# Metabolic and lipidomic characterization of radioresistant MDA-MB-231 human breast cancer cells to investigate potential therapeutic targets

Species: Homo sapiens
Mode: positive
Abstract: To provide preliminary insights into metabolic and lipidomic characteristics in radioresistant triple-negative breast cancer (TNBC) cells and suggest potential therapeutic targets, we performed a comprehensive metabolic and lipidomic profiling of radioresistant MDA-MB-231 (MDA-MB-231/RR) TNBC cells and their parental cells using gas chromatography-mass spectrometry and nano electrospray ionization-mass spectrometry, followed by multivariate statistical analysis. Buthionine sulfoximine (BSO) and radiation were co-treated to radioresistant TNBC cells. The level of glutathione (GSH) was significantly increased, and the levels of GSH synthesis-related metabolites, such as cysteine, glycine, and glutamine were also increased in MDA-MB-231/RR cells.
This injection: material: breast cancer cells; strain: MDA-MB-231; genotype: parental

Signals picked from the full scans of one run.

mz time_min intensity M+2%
1071.0 1.56 2.2e4 -
703.5 1.56 2.1e4 -
562.5 1.56 2.1e4 -
707.5 1.56 2.0e4 -
748.6 1.56 1.9e4 -
1070.1 1.56 1.9e4 -
1037.8 1.56 1.8e4 -
522.1 1.56 1.8e4 -
758.2 1.57 3.4e4 -
578.4 1.57 3.3e4 -
595.8 1.57 2.8e4 -
795.6 1.57 2.4e4 -
577.2 1.57 2.2e4 -
833.5 1.57 2.1e4 -
670.9 1.57 1.8e4 -
818.0 1.57 2.9e4 -
834.4 1.57 2.3e4 -
611.9 1.57 2.3e4 -
1168.1 1.57 2.2e4 -
806.6 1.57 1.8e4 -
805.8 1.57 1.8e4 -
826.3 1.57 1.7e4 -
773.5 1.57 1.6e4 -
625.1 1.57 1.6e4 -
531.8 1.57 2.2e4 -
730.4 1.57 1.8e4 -
593.8 1.57 1.7e4 -
1072.2 1.57 1.7e4 -
1061.3 1.57 1.7e4 -
733.5 1.58 3.5e4 -
532.2 1.58 3.3e4 -
594.4 1.58 3.2e4 -
796.7 1.58 2.6e4 -
1020.0 1.58 2.1e4 -
1034.6 1.58 2.1e4 -
822.7 1.58 2.1e4 -
592.9 1.58 2.0e4 -
1044.9 1.58 1.9e4 -
1040.4 1.58 1.8e4 -
614.9 1.58 1.8e4 -
1072.5 1.58 1.7e4 -
1033.1 1.58 1.7e4 -
535.2 1.58 2.1e4 -
600.7 1.58 1.7e4 -
1045.0 1.58 1.7e4 -
810.5 1.58 3.0e4 -
615.3 1.58 1.7e4 -
832.8 1.58 2.4e4 -
748.5 1.58 2.2e4 -
795.4 1.58 2.2e4 -
896.2 1.58 1.9e4 -
1032.6 1.58 1.9e4 -
640.7 1.58 1.8e4 -
1036.0 1.58 2.9e4 -
768.3 1.58 2.6e4 -
774.4 1.58 2.2e4 -
1042.3 1.58 2.0e4 -
706.8 1.58 2.0e4 -
824.9 1.58 2.0e4 -
1035.2 1.59 2.7e4 -
1035.7 1.59 2.4e4 -
814.6 1.59 2.3e4 -
821.4 1.59 2.2e4 -
894.9 1.59 2.0e4 -
1034.4 1.59 1.9e4 -
684.1 1.59 1.8e4 -
687.4 1.59 1.8e4 -
591.2 1.59 1.7e4 -
984.7 1.59 1.7e4 -
794.5 1.59 2.2e4 -
721.0 1.59 2.2e4 -
522.8 1.59 2.1e4 -
780.5 1.59 1.8e4 -
731.9 1.59 1.7e4 -
1035.9 1.59 2.5e4 -
796.7 1.59 2.5e4 -
735.6 1.59 1.9e4 -
611.3 1.59 2.7e4 -
768.6 1.59 2.5e4 -
508.7 1.59 2.4e4 -
703.4 1.59 2.1e4 -
744.5 1.59 2.0e4 -
1034.1 1.59 2.0e4 -
1043.4 1.59 1.9e4 -
896.8 1.59 1.9e4 -
676.8 1.59 1.9e4 -
640.4 1.59 1.8e4 -
759.7 1.59 3.3e4 -
564.3 1.59 2.8e4 -
718.4 1.59 2.6e4 -
747.6 1.59 2.3e4 -
593.0 1.60 2.5e4 -
1033.4 1.60 2.4e4 -
608.8 1.60 2.3e4 -
1037.6 1.60 2.0e4 -
585.4 1.60 1.8e4 -
1056.0 1.60 1.8e4 -
806.2 1.60 1.7e4 -
563.9 1.60 2.9e4 -
812.4 1.60 2.2e4 -
641.2 1.60 2.1e4 -
806.7 1.60 1.9e4 -
811.1 1.60 1.8e4 -
1071.9 1.60 1.8e4 -
532.1 1.60 3.3e4 -
1014.3 1.60 3.0e4 -
734.2 1.60 2.5e4 -
1008.6 1.60 2.3e4 -
791.1 1.60 1.9e4 -
677.2 1.60 1.9e4 -
825.4 1.60 1.9e4 -
822.7 1.60 2.7e4 -
824.9 1.60 2.1e4 -
798.5 1.60 2.0e4 -
562.7 1.60 2.0e4 -
811.4 1.60 2.0e4 -
752.4 1.60 1.7e4 -
1069.1 1.60 1.7e4 -
593.7 1.60 2.3e4 -
910.2 1.60 1.8e4 -
1156.7 1.60 1.7e4 -
610.6 1.61 3.0e4 -
611.4 1.61 2.1e4 -
897.0 1.61 1.8e4 -
748.2 1.61 1.8e4 -
684.1 1.61 2.1e4 -
730.5 1.61 1.8e4 -
985.3 1.61 3.5e4 -
747.2 1.61 2.0e4 -
835.2 1.61 1.9e4 -
596.0 1.61 1.8e4 -
1087.4 1.61 1.8e4 -
678.2 1.61 1.7e4 -
960.0 1.61 1.7e4 -
641.6 1.61 1.6e4 -
579.1 1.61 3.0e4 -
1014.6 1.61 2.5e4 -
774.8 1.61 2.2e4 -
1039.5 1.61 2.1e4 -
598.7 1.61 2.1e4 -
592.1 1.61 2.0e4 -
772.6 1.61 1.9e4 -
615.0 1.61 1.7e4 -
1031.4 1.61 1.7e4 -
820.5 1.61 2.8e4 -
746.8 1.61 2.7e4 -
1019.5 1.61 1.9e4 -
813.6 1.61 1.8e4 -
685.5 1.61 1.8e4 -
704.5 1.62 3.1e4 -
1041.9 1.62 2.0e4 -
626.9 1.62 1.9e4 -
1058.3 1.62 1.8e4 -
671.0 1.62 1.8e4 -
1086.9 1.62 1.7e4 -
808.6 1.62 2.8e4 -
595.6 1.62 2.3e4 -
1033.7 1.62 2.1e4 -
983.7 1.62 1.9e4 -
817.3 1.62 3.5e4 -
810.7 1.62 2.5e4 -
1034.5 1.62 2.5e4 -
598.8 1.62 2.1e4 -
825.1 1.62 2.1e4 -
504.6 1.62 1.9e4 -
590.9 1.62 2.0e4 -
822.5 1.62 2.0e4 -
987.3 1.62 1.9e4 -
1038.5 1.62 1.8e4 -
1020.1 1.62 1.8e4 -
1036.1 1.62 2.9e4 -
790.0 1.62 2.4e4 -
895.3 1.62 2.3e4 -
795.9 1.62 2.2e4 -
1034.9 1.62 2.1e4 -
944.2 1.62 2.1e4 -
1016.0 1.62 1.9e4 -
823.8 1.62 1.9e4 -
757.7 1.62 1.7e4 -
1042.1 1.62 1.7e4 -
757.7 1.62 1.7e4 -
823.2 1.63 1.9e4 -
780.6 1.63 1.8e4 -
794.2 1.63 2.0e4 -
986.6 1.63 1.9e4 -
639.2 1.63 1.7e4 -
595.0 1.63 3.6e4 -
746.5 1.63 3.4e4 -
706.5 1.63 3.1e4 -
1074.0 1.63 2.5e4 -
835.0 1.63 2.4e4 -
593.3 1.63 2.4e4 -
832.6 1.63 2.2e4 -
735.4 1.63 2.0e4 -
805.7 1.63 1.9e4 -
1055.3 1.63 1.8e4 -
1015.1 1.63 1.8e4 -
731.7 1.63 1.8e4 -
705.4 1.63 1.8e4 -
762.5 1.63 3.6e4 -
987.3 1.63 2.0e4 -
1040.1 1.63 1.8e4 -
775.7 1.63 1.7e4 -
535.1 1.63 1.7e4 -
676.5 1.63 2.1e4 -
564.0 1.63 2.1e4 -
797.5 1.63 2.1e4 -
599.1 1.63 1.8e4 -
1130.1 1.63 1.8e4 -
586.2 1.63 1.7e4 -
614.8 1.63 1.7e4 -
625.4 1.63 1.7e4 -
564.8 1.63 1.7e4 -
773.5 1.63 1.6e4 -
624.9 1.64 2.2e4 -
843.9 1.64 1.9e4 -
782.0 1.64 1.8e4 -
624.5 1.64 1.7e4 -
532.2 1.64 2.8e4 -
826.0 1.64 2.3e4 -
1033.9 1.64 2.3e4 -
703.5 1.64 2.3e4 -
720.0 1.64 2.2e4 -
720.9 1.64 2.1e4 -
624.2 1.64 2.0e4 -
704.5 1.64 2.0e4 -
626.6 1.64 2.0e4 -
797.0 1.64 1.9e4 -
943.8 1.64 1.8e4 -
772.9 1.64 2.4e4 -
744.3 1.64 2.0e4 -
607.6 1.64 1.7e4 -
610.9 1.64 3.3e4 -
562.7 1.64 2.9e4 -
609.0 1.64 2.7e4 -
612.9 1.64 1.9e4 -
1169.6 1.64 1.9e4 -
670.2 1.64 1.7e4 -
747.6 1.64 1.7e4 -
808.5 1.64 2.7e4 -
896.1 1.64 2.1e4 -
684.1 1.64 2.0e4 -
1040.5 1.64 2.0e4 -
1018.9 1.64 1.7e4 -
897.5 1.64 1.6e4 -
611.1 1.65 3.5e4 -
610.0 1.65 2.7e4 -
735.5 1.65 2.2e4 -
613.2 1.65 2.1e4 -
616.9 1.65 2.0e4 -
640.8 1.65 1.8e4 -
813.1 1.65 1.7e4 -
609.3 1.65 1.7e4 -
733.9 1.65 3.0e4 -
522.2 1.65 2.2e4 -
776.3 1.65 2.0e4 -
812.4 1.65 1.7e4 -
1039.6 1.65 1.7e4 -
595.1 1.65 3.6e4 -
594.6 1.65 3.4e4 -
810.5 1.65 3.0e4 -
799.8 1.65 2.6e4 -
825.6 1.65 1.7e4 -
1008.6 1.65 1.7e4 -
616.9 1.65 1.7e4 -
1044.6 1.65 1.6e4 -
816.7 1.65 3.1e4 -
800.2 1.65 3.0e4 -
706.5 1.65 2.5e4 -
744.5 1.65 2.2e4 -
773.5 1.65 2.0e4 -
814.0 1.65 1.8e4 -
1129.6 1.65 1.7e4 -
1036.3 1.66 2.6e4 -
1055.7 1.66 2.2e4 -
1168.8 1.66 2.0e4 -
784.1 1.66 1.9e4 -
1070.8 1.66 1.7e4 -
612.0 1.66 2.2e4 -
606.7 1.66 2.1e4 -
747.5 1.66 2.1e4 -
719.7 1.66 2.0e4 -
1019.9 1.66 1.9e4 -
808.2 1.66 1.9e4 -
1038.5 1.66 2.7e4 -
719.5 1.66 2.3e4 -
790.5 1.66 2.2e4 -
774.8 1.66 2.2e4 -
592.4 1.66 2.0e4 -
707.6 1.66 2.0e4 -
754.6 1.66 1.8e4 -
1041.4 1.66 1.7e4 -
985.2 1.66 2.3e4 -
776.5 1.66 2.2e4 -
1033.2 1.66 2.2e4 -
623.7 1.66 1.9e4 -
703.8 1.66 1.8e4 -
750.4 1.66 1.8e4 -
611.6 1.66 1.7e4 -
595.4 1.66 3.0e4 -
748.5 1.66 2.2e4 -
772.5 1.66 2.1e4 -
1028.7 1.66 1.8e4 -
1041.8 1.66 1.7e4 -
626.8 1.67 2.0e4 -
806.5 1.67 1.9e4 -
834.5 1.67 1.8e4 -
1128.2 1.67 1.7e4 -
720.6 1.67 3.3e4 -
834.1 1.67 1.8e4 -
1058.4 1.67 1.7e4 -
523.1 1.67 1.7e4 -
612.3 1.67 1.7e4 -
508.7 1.67 2.6e4 -
796.4 1.67 2.3e4 -
576.9 1.67 2.1e4 -
607.9 1.67 2.1e4 -
772.4 1.67 1.8e4 -
768.4 1.67 2.6e4 -
811.4 1.67 2.6e4 -
579.7 1.67 2.3e4 -
686.2 1.67 2.0e4 -
639.3 1.67 1.7e4 -
532.1 1.67 3.5e4 -
578.2 1.67 2.5e4 -
798.1 1.67 1.8e4 -
775.4 1.67 1.8e4 -
719.9 1.67 1.7e4 -
984.3 1.67 1.7e4 -
836.6 1.67 1.7e4 -
798.7 1.68 2.5e4 -
809.7 1.68 2.3e4 -
747.5 1.68 2.3e4 -
537.2 1.68 2.2e4 -
776.1 1.68 2.2e4 -
1037.8 1.68 2.1e4 -
669.9 1.68 2.0e4 -
985.7 1.68 1.9e4 -
565.2 1.68 1.9e4 -
850.4 1.68 1.7e4 -
770.5 1.68 1.7e4 -
762.5 1.68 3.1e4 -
564.1 1.68 2.9e4 -
733.7 1.68 2.7e4 -
592.6 1.68 2.5e4 -
822.6 1.68 2.2e4 -
592.1 1.68 2.0e4 -
895.7 1.68 3.1e4 -
805.0 1.68 2.9e4 -
718.5 1.68 2.6e4 -
1008.7 1.68 2.5e4 -
1042.6 1.68 2.4e4 -
1033.9 1.68 2.3e4 -
798.4 1.68 2.2e4 -
1169.1 1.68 1.9e4 -
840.3 1.68 1.7e4 -
745.6 1.68 1.7e4 -
641.2 1.68 1.6e4 -
748.5 1.68 2.5e4 -
768.5 1.68 2.4e4 -
1015.4 1.68 1.8e4 -
812.4 1.68 1.7e4 -
795.2 1.68 1.6e4 -
1020.3 1.68 2.2e4 -
791.2 1.68 2.1e4 -
797.8 1.68 1.8e4 -
735.6 1.68 1.8e4 -
606.8 1.68 1.7e4 -
1069.8 1.68 1.6e4 -
817.6 1.69 2.4e4 -
611.4 1.69 2.1e4 -
795.8 1.69 2.0e4 -
806.5 1.69 2.0e4 -
841.6 1.69 1.8e4 -
811.5 1.69 2.0e4 -
1038.1 1.69 2.0e4 -
1071.3 1.69 1.9e4 -
987.4 1.69 1.8e4 -
758.0 1.69 2.5e4 -
562.5 1.69 2.2e4 -
780.6 1.69 1.9e4 -
1041.5 1.69 1.9e4 -
895.7 1.69 2.8e4 -
792.6 1.69 2.2e4 -
812.3 1.69 2.1e4 -
731.6 1.69 1.9e4 -
504.6 1.69 1.8e4 -
596.1 1.69 2.1e4 -
756.5 1.69 1.8e4 -
730.5 1.69 1.8e4 -
842.9 1.69 1.7e4 -
1044.0 1.69 1.6e4 -
797.1 1.70 3.3e4 -
719.6 1.70 2.0e4 -
1055.1 1.70 1.8e4 -
821.4 1.70 2.5e4 -
1086.8 1.70 2.1e4 -
1168.4 1.70 1.9e4 -
1040.7 1.70 1.7e4 -
562.8 1.70 3.5e4 -
